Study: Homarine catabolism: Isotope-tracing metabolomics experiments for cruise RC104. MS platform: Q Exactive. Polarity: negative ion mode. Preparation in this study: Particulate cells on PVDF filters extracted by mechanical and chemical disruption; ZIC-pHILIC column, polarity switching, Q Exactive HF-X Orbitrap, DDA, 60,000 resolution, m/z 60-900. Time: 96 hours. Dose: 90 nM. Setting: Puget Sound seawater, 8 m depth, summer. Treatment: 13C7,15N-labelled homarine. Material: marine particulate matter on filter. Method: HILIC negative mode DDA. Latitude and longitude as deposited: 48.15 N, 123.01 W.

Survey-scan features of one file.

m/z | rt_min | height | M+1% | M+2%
105.0443 | 6.67 | 2.9e4 | - | -
396.0712 | 6.67 | 2.0e4 | - | -
212.0189 | 6.67 | 1.7e4 | - | -
345.1774 | 6.67 | 1.4e4 | - | -
93.0332 | 6.69 | 1.0e5 | - | -
145.0507 | 6.69 | 3.5e4 | - | -
61.1150 | 6.72 | 8.3e4 | - | -
159.0664 | 6.72 | 2.4e4 | - | -
131.0349 | 6.72 | 2.1e4 | - | -
149.0596 | 6.72 | 1.4e4 | - | -
188.9385 | 6.74 | 5.2e4 | - | -
95.9747 | 6.74 | 4.5e4 | - | -
173.9833 | 6.76 | 3.4e4 | - | -
153.0045 | 6.76 | 2.6e4 | - | -
100.9448 | 6.79 | 2.9e4 | - | -
93.0081 | 6.80 | 1.8e4 | - | -
221.0190 | 6.83 | 2.3e4 | - | -
175.0616 | 6.83 | 1.5e4 | - | -
126.9037 | 6.83 | 1.3e4 | - | -
95.9841 | 6.85 | 1.3e4 | - | -
61.0166 | 6.87 | 7.6e4 | - | -
61.0035 | 6.87 | 1.5e4 | - | -
153.9970 | 6.89 | 3.9e4 | - | -
147.0664 | 6.89 | 2.6e4 | - | -
76.9865 | 6.89 | 2.1e4 | - | -
159.0660 | 6.89 | 1.8e4 | - | -
134.0712 | 6.89 | 1.5e4 | - | -
186.0772 | 6.89 | 1.5e4 | - | -
74.9924 | 6.91 | 6.2e4 | - | -
195.0655 | 6.91 | 1.8e4 | - | -
158.0155 | 6.94 | 1.7e4 | - | -
61.1143 | 6.94 | 1.6e4 | - | -
61.0008 | 6.96 | 1.1e5 | - | -
200.0402 | 6.96 | 2.2e4 | - | -
96.9760 | 6.98 | 8.5e4 | - | -
212.2363 | 6.98 | 3.9e4 | - | -
123.9008 | 7.00 | 6.4e4 | - | -
101.0230 | 7.00 | 6.1e4 | - | -
197.0049 | 7.00 | 5.5e4 | - | -
236.9793 | 7.00 | 2.1e4 | - | -
